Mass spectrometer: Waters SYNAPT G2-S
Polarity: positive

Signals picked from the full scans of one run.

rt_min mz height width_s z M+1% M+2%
4.20 327.201 9.4e3 8 1 14 2
4.20 365.157 4.3e3 8 1 12 6
4.54 393.209 2.8e4 5 1 17 5
4.54 371.227 1.6e4 5 1 14 -
4.54 388.253 6.6e3 6 1 22 -
4.54 409.183 6.6e3 5 1 15 11
4.56 830.241 5.9e3 4 2 64 -
4.58 771.288 9.0e3 4 2 73 -
4.83 540.271 3.6e3 5 2 45 -
4.84 437.235 3.5e4 5 1 20 -
4.84 415.253 1.5e4 5 1 20 -
4.84 432.279 1.4e4 5 1 19 -
4.84 453.209 7.0e3 5 1 23 -
4.89 712.828 2.5e4 6 2 66 -
4.89 488.203 3.9e3 5 3 72 -
4.91 662.305 7.6e3 7 2 58 -
4.94 820.865 9.7e4 4 2 80 -
4.94 560.228 1.3e4 5 3 72 -
4.94 565.552 4.5e3 4 3 60 -
4.94 420.423 3.7e3 4 2 49 -
4.98 597.784 7.1e3 6 2 58 -
5.01 770.342 1.3e4 6 2 85 -
5.14 481.261 5.1e4 5 1 18 4
5.14 476.306 2.6e4 5 1 25 -
5.14 459.279 1.6e4 4 1 18 -
5.14 497.235 1.1e4 5 1 22 -
5.18 260.186 4.5e3 3 1 19 -
5.28 241.104 4.7e3 4 - - -
5.41 525.287 2.7e4 5 1 25 -
5.41 520.332 1.8e4 4 - - -
5.41 503.305 7.5e3 5 1 25 -
5.41 541.259 6.3e3 4 1 21 -
5.60 569.313 2.0e4 5 - - -
5.60 564.358 1.7e4 4 - - -
5.60 547.331 5.7e3 3 1 25 -
5.60 585.287 5.2e3 3 - - -
5.71 273.167 3.9e3 10 1 18 -
5.73 415.163 6.1e4 3 1 17 -
5.73 233.076 2.0e4 3 - - -
5.73 227.059 1.9e4 4 1 9 -
5.73 430.128 1.6e4 3 - - -
5.73 211.094 1.1e4 3 - - -
5.73 243.031 4.9e3 4 - - -
5.73 139.007 4.3e3 4 - - -
5.75 613.339 8.5e3 3 - - -
5.75 608.384 8.4e3 3 - - -
5.80 229.141 3.6e3 15 1 13 -
5.87 255.120 5.5e3 7 - - -
5.90 215.128 5.1e3 5 1 14 -
5.95 846.691 6.7e3 4 - - -
5.95 846.837 4.7e3 4 - - -
5.95 846.409 3.5e3 4 - - -
6.02 961.623 4.1e3 4 - - -
6.07 977.240 5.6e3 3 2 82 -
6.07 977.492 5.3e3 6 - - -
6.10 1021.669 4.4e3 3 - - -
6.10 1023.674 4.3e3 6 3 99 -
6.10 877.865 3.8e3 4 - - -
6.10 876.007 3.5e3 4 - - -
6.12 877.580 4.2e3 4 - - -
6.12 877.721 3.9e3 4 - - -
6.15 233.079 3.9e3 6 - - -
6.22 236.168 6.7e3 24 - - -
6.25 1161.021 3.6e3 5 - - -
6.35 269.136 1.0e4 3 - - -
6.44 269.136 8.3e4 5 - - -
6.44 229.143 7.4e4 5 - - -
6.50 974.480 3.9e3 6 - - -
6.54 974.349 5.8e3 6 - - -
6.54 1044.159 4.0e3 5 - - -
6.54 974.281 3.7e3 6 - - -
6.55 1124.330 1.3e4 4 - - -
6.55 1044.082 8.9e3 5 - - -
6.55 1043.799 4.1e3 8 - - -
6.55 974.549 3.9e3 8 - - -
6.55 913.637 3.7e3 8 - - -
6.57 1124.254 1.2e4 7 - - -
6.57 1137.857 4.8e3 6 - - -
6.59 975.958 8.5e3 7 - - -
6.59 975.817 7.7e3 7 - - -
6.59 976.104 6.4e3 5 - - -
6.61 1180.472 2.7e4 7 - - -
6.61 854.091 6.7e3 5 - - -
6.61 853.965 6.5e3 5 - - -
6.61 854.216 6.3e3 5 - - -
6.62 1073.680 5.6e3 7 - - -
6.62 1021.345 4.8e3 6 - - -
6.64 1185.870 2.3e4 5 - - -
6.66 1114.102 1.8e4 5 - - -
6.69 1193.418 2.7e4 9 - - -
6.71 1143.269 3.3e4 10 - - -
6.77 789.253 3.5e4 10 - - -
6.79 750.242 6.5e4 5 - - -
6.79 714.375 5.9e4 8 - - -
6.79 750.193 5.6e4 7 - - -
6.81 789.464 7.9e4 7 - - -
6.81 833.325 6.9e4 7 - - -
6.81 749.943 5.9e4 9 3 77 -
6.81 750.041 5.1e4 14 - - -
6.81 882.105 4.8e4 5 - - -
6.81 742.134 4.1e4 10 - - -
6.81 882.343 3.6e4 6 - - -
6.81 789.673 3.0e4 7 - - -
6.81 999.853 1.4e4 8 - - -
6.82 937.176 4.8e4 6 - - -
6.82 999.651 4.1e4 6 - - -
6.82 1141.203 3.2e4 6 - - -
6.82 1059.913 2.8e4 6 - - -
6.82 742.286 2.7e4 15 - - -
6.82 714.229 2.5e4 9 - - -
6.82 927.240 2.5e4 3 - - -
6.82 714.516 1.8e4 12 - - -
6.82 1070.986 1.8e4 12 - - -
6.84 781.091 1.1e5 4 - - -
6.84 750.089 9.2e4 5 - - -
6.84 742.236 8.9e4 4 - - -
6.84 937.236 7.5e4 5 - - -
6.84 714.424 6.8e4 6 - - -
6.84 706.986 6.8e4 4 - - -
6.84 789.412 6.4e4 8 - - -
6.84 882.228 6.4e4 7 - - -
6.84 781.352 6.3e4 8 - - -
6.84 833.104 5.3e4 7 - - -
6.84 681.808 4.7e4 8 - - -
6.84 999.585 4.6e4 6 - - -
6.84 714.181 4.3e4 4 - - -
6.84 714.325 4.0e4 13 - - -
6.84 789.624 4.0e4 10 - - -
6.84 1141.436 3.9e4 5 - - -
6.84 714.280 3.3e4 14 - - -
6.84 999.712 3.2e4 17 - - -
6.84 937.053 3.1e4 9 - - -
6.84 706.844 3.0e4 8 - - -
6.84 789.729 3.0e4 7 - - -
6.84 872.805 2.8e4 13 - - -
6.84 681.853 2.7e4 3 - - -
6.84 1153.371 2.7e4 7 - - -
6.84 681.946 2.6e4 5 - - -
6.87 1153.218 3.4e4 10 - - -
6.91 1162.700 1.1e5 4 - - -
6.91 989.246 6.4e4 9 - - -
6.91 989.115 3.3e4 5 - - -
6.91 1034.073 1.5e4 7 - - -
6.93 781.197 9.7e4 6 - - -
6.93 872.924 9.4e4 8 - - -
6.93 833.267 9.2e4 6 - - -
6.93 882.289 8.9e4 6 - - -
6.93 742.184 8.7e4 8 - - -
6.93 882.108 8.2e4 4 - - -
6.93 789.358 7.4e4 5 - - -
6.93 789.520 7.0e4 6 - - -
6.93 781.248 7.0e4 16 - - -
6.93 781.455 6.1e4 4 - - -
6.93 937.366 6.0e4 6 - - -
6.93 872.753 5.9e4 9 - - -
6.93 937.310 5.8e4 12 - - -
6.93 742.034 5.1e4 5 - - -
6.93 1162.331 4.9e4 7 - - -
6.93 1033.406 4.8e4 12 - - -
6.93 780.984 4.3e4 3 - - -
6.93 1060.051 2.8e4 17 - - -
6.94 824.596 1.2e5 5 - - -
6.94 824.653 1.2e5 4 - - -
6.94 872.981 1.0e5 10 - - -
6.94 873.041 9.1e4 8 - - -
6.94 927.418 8.8e4 13 - - -
6.94 781.143 8.1e4 6 - - -
6.94 824.484 7.8e4 5 3 79 -
6.94 824.427 6.9e4 14 3 148 -
6.94 833.157 6.4e4 9 - - -
6.94 824.374 5.6e4 6 3 208 -
6.94 1141.581 5.3e4 7 - - -
6.94 781.407 5.1e4 8 - - -
6.94 1033.294 4.3e4 8 3 116 -
6.94 1033.850 4.2e4 4 - - -
6.94 714.468 4.2e4 5 - - -
6.94 930.263 4.2e4 8 - - -
6.94 833.043 3.9e4 5 3 157 -
6.94 742.338 3.8e4 6 - - -
6.94 927.859 3.6e4 5 - - -
6.94 789.305 3.6e4 14 - - -
6.94 824.316 3.5e4 11 - - -
6.94 1162.966 3.3e4 6 - - -
6.94 989.045 3.3e4 5 3 250 -
6.94 989.518 3.0e4 9 - - -
6.94 1059.896 2.7e4 8 - - -
6.94 927.293 2.6e4 7 - - -
6.96 824.540 1.3e5 6 - - -
6.96 833.209 7.9e4 5 - - -
6.96 742.089 7.7e4 6 - - -
6.96 989.315 7.3e4 13 - - -
6.96 749.894 7.1e4 6 - - -
6.96 927.482 6.9e4 10 - - -
6.96 873.159 6.4e4 10 - - -
6.96 1059.763 5.2e4 6 - - -
6.96 1059.835 5.2e4 10 - - -
6.96 882.166 5.1e4 10 - - -
6.96 930.365 5.0e4 9 - - -
6.96 750.142 4.9e4 14 - - -
6.96 873.340 4.5e4 9 - - -
6.96 789.570 4.4e4 11 - - -
6.96 989.448 4.3e4 9 - - -
6.96 741.987 4.2e4 5 - - -
6.96 930.163 3.9e4 5 - - -
6.96 781.033 3.2e4 12 - - -
6.96 781.510 3.2e4 4 - - -
6.96 881.991 3.2e4 7 - - -
6.96 873.279 2.6e4 5 - - -
6.96 937.490 2.3e4 7 - - -
6.98 873.104 7.9e4 9 - - -
6.98 989.183 5.6e4 7 - - -
6.98 749.992 5.1e4 16 - - -
6.98 873.219 4.9e4 10 - - -
6.98 1059.693 3.6e4 9 - - -
6.98 882.053 3.4e4 12 - - -
6.99 927.609 6.4e4 12 - - -
6.99 1141.209 3.2e4 5 - - -
6.99 885.283 2.7e4 9 - - -
6.99 1060.125 2.6e4 11 - - -
7.02 1091.533 2.3e5 6 2 78 -
7.02 1091.659 2.1e5 6 - - -
7.02 1091.406 1.7e5 6 2 87 -
7.02 1091.279 1.1e5 6 2 184 -
7.02 927.361 4.3e4 12 - - -
7.02 970.693 2.6e4 9 - - -
7.04 989.123 5.1e4 11 - - -
7.04 1141.447 3.3e4 11 - - -
7.04 1096.651 2.9e4 8 - - -
7.06 1089.528 3.5e5 5 - - -
7.06 1089.278 2.5e5 5 2 95 -
7.06 1090.029 1.1e5 7 - - -
7.06 1094.267 7.4e4 5 - - -
7.06 1094.398 5.0e4 3 - - -
7.06 1094.649 2.4e4 6 - - -
7.07 1089.404 3.8e5 5 - - -
7.07 1089.152 1.9e5 4 2 166 -
7.07 1089.903 1.8e5 5 - - -
7.07 1089.025 6.0e4 5 - - -
7.07 1094.153 5.3e4 5 - - -
7.07 1094.520 4.5e4 5 - - -
7.07 937.246 3.1e4 5 - - -
7.11 919.544 2.2e4 8 - - -
7.11 927.744 1.6e4 4 - - -
7.16 976.948 4.2e4 9 - - -
7.18 1059.765 1.6e4 6 - - -
7.19 1104.908 5.3e4 7 - - -
7.19 1105.142 3.2e4 4 - - -
7.21 1104.780 5.1e4 6 - - -
7.21 1105.030 3.7e4 6 - - -
7.29 1187.021 7.0e4 6 - - -
7.29 1187.300 5.8e4 7 - - -
7.29 989.506 8.8e3 8 - - -
7.31 1187.154 5.7e4 8 - - -
7.31 1187.317 5.2e4 7 - - -
7.31 1187.447 4.5e4 6 - - -
7.33 1186.881 1.0e5 5 - - -
7.33 1186.736 4.4e4 6 - - -
7.41 868.624 2.8e4 11 - - -
7.78 1114.015 1.2e4 9 - - -
7.78 1114.382 1.0e4 12 - - -
7.83 969.156 1.5e4 8 - - -
7.97 616.177 1.5e5 4 1 36 7
7.97 614.181 6.8e3 3 - - -
8.07 1021.517 3.8e3 6 - - -
8.29 1021.682 1.3e4 5 - - -
8.61 337.104 5.5e3 4 - - -
8.70 350.254 4.1e3 28 - - -
8.75 264.269 1.3e4 3 1 19 -
8.75 380.256 5.8e3 3 - - -
8.82 468.308 6.0e3 3 - - -
8.90 542.323 1.8e4 7 1 29 -
8.94 382.271 5.6e3 4 - - -
8.95 518.323 3.4e3 4 1 33 -
9.04 494.323 1.9e4 5 1 28 -
9.11 569.342 4.5e3 3 - - -
9.14 520.339 6.9e4 4 1 23 -
9.14 542.322 3.7e3 4 - - -
9.14 184.074 3.5e3 4 - - -
9.17 661.458 3.8e3 8 2 63 -
9.17 663.937 3.8e3 8 2 90 -
9.19 526.292 2.2e4 3 1 29 -
9.19 641.924 4.7e3 9 2 74 -
9.19 639.445 4.3e3 10 2 75 -
9.21 619.911 4.8e3 9 2 75 -
9.22 568.339 9.9e4 3 1 28 -
9.22 303.646 6.4e3 3 - - -
9.22 597.897 5.4e3 9 2 60 -
9.22 617.433 4.3e3 10 2 65 -
9.24 502.292 1.4e4 3 - - -
9.24 595.419 5.2e3 9 2 52 -
9.24 575.884 4.9e3 9 2 70 -
9.24 573.407 3.9e3 10 2 71 -
9.26 520.339 5.4e5 3 1 26 4
9.26 544.339 1.2e5 4 1 28 -
9.26 542.321 3.8e4 3 1 27 -
9.26 558.294 1.5e4 3 - - -
9.26 502.328 6.2e3 3 - - -
9.26 291.646 5.2e3 4 - - -
9.26 104.107 4.3e3 4 - - -
9.27 279.647 1.7e4 4 2 27 -
9.27 553.871 4.5e3 9 2 63 -
9.29 551.394 4.2e3 9 2 67 -
9.31 531.858 3.9e3 9 2 50 -
9.33 734.506 3.8e3 8 2 65 -
9.34 714.970 4.4e3 10 2 75 -
9.36 690.479 7.1e3 8 2 58 -
9.36 692.957 6.1e3 8 2 77 -
9.36 712.493 4.7e3 10 2 75 -
9.38 670.945 6.7e3 9 2 73 -
9.38 668.467 6.7e3 10 2 75 -
9.39 496.339 1.4e5 5 1 22 -
9.39 365.135 1.0e4 7 1 20 -
9.39 518.321 8.5e3 4 - - -
9.39 570.355 4.7e3 4 - - -
9.41 646.454 7.7e3 10 2 67 -
9.41 648.931 7.4e3 10 2 81 -
9.41 637.941 3.5e3 8 2 74 -
9.44 626.918 8.6e3 9 2 66 -
9.44 624.441 8.0e3 10 2 60 -
9.46 604.906 8.6e3 8 2 64 -
9.46 602.428 7.7e3 9 2 73 -
9.47 593.915 3.8e3 9 2 55 -
9.49 582.892 7.3e3 9 2 66 -
9.49 580.414 6.3e3 11 2 66 -
9.49 607.384 3.4e3 9 2 68 -
9.51 546.354 2.3e4 3 1 32 8
9.51 454.292 8.6e3 3 - - -
9.51 560.879 6.8e3 8 2 53 -
9.51 741.514 5.3e3 9 2 79 -
9.51 558.401 5.2e3 9 2 56 -
9.51 743.991 5.2e3 8 2 61 -
9.51 763.526 4.1e3 8 2 79 -
9.53 721.978 6.0e3 9 2 83 -
9.53 766.002 3.9e3 8 2 81 -
9.54 496.339 1.8e6 4 1 24 3
9.54 518.321 8.0e4 3 1 23 5
9.54 534.295 2.6e4 3 1 31 -
9.54 267.647 2.0e4 4 2 27 -
9.54 104.107 1.1e4 3 - - -
9.54 184.073 7.3e3 4 - - -
9.54 479.332 6.4e3 3 - - -
9.54 525.298 6.0e3 3 - - -
9.54 516.316 4.3e3 3 - - -
9.56 697.488 8.8e3 9 2 70 -
9.56 719.501 7.7e3 9 2 72 -
9.58 522.355 2.4e4 4 1 30 -
9.58 699.965 8.4e3 8 2 72 -
9.58 538.866 3.8e3 11 2 66 -
9.58 536.389 3.4e3 8 2 50 -
9.59 326.378 3.3e4 3 - - -
9.59 677.952 9.2e3 8 2 72 -
9.59 675.474 9.0e3 10 2 75 -
9.59 685.940 3.4e3 8 2 65 -
9.61 680.430 3.6e3 7 2 64 -
9.63 655.939 1.0e4 9 2 71 -
9.63 653.462 8.8e3 9 2 75 -
9.63 644.948 4.2e3 8 2 65 -
9.65 631.448 9.8e3 9 2 63 -
9.66 633.926 9.2e3 9 2 77 -
9.66 622.935 4.0e3 8 2 61 -
9.66 792.546 3.6e3 9 2 71 -
9.68 770.533 4.2e3 10 2 82 -
9.68 360.362 4.1e3 4 - - -
9.68 600.923 3.7e3 9 2 68 -
9.68 773.013 3.6e3 10 2 81 -
9.71 522.355 3.1e5 4 1 25 4
9.71 544.337 2.4e4 4 1 25 -
9.71 280.654 1.0e4 4 - - -
9.71 611.913 8.8e3 9 2 64 -
9.71 609.436 8.0e3 9 2 70 -
9.73 748.521 7.5e3 8 2 87 -
9.73 589.900 7.4e3 8 2 69 -
9.73 587.422 7.0e3 9 2 64 -
9.73 750.999 5.5e3 10 2 86 -
9.73 578.909 3.6e3 8 2 56 -
9.74 728.986 8.0e3 9 2 74 -
9.76 726.508 8.4e3 9 2 70 -
9.76 482.359 6.1e3 4 - - -
9.76 567.887 5.4e3 9 2 82 -
9.76 565.409 5.1e3 8 2 57 -
9.78 704.495 9.0e3 9 2 75 -
9.78 706.973 8.6e3 9 2 78 -
9.79 545.874 3.6e3 9 2 65 -
9.79 673.968 3.5e3 9 2 87 -
9.79 695.981 3.3e3 9 2 86 -
9.81 360.362 4.6e4 4 1 26 -
9.81 682.482 9.0e3 9 2 76 -
9.81 684.960 8.6e3 9 2 79 -
9.85 662.947 9.2e3 9 2 75 -
9.85 665.425 4.0e3 8 2 55 -
9.85 799.554 3.5e3 9 2 91 -
9.86 660.469 9.0e3 9 2 67 -
9.88 638.456 8.1e3 10 2 70 -
9.88 640.934 7.8e3 10 2 79 -
9.88 777.541 5.5e3 10 2 74 -
9.90 510.355 1.3e4 4 1 26 -
9.90 780.019 3.7e3 8 2 93 -
9.91 755.529 7.0e3 9 2 80 -
9.91 618.921 6.9e3 10 2 73 -
9.91 616.443 6.4e3 8 2 71 -
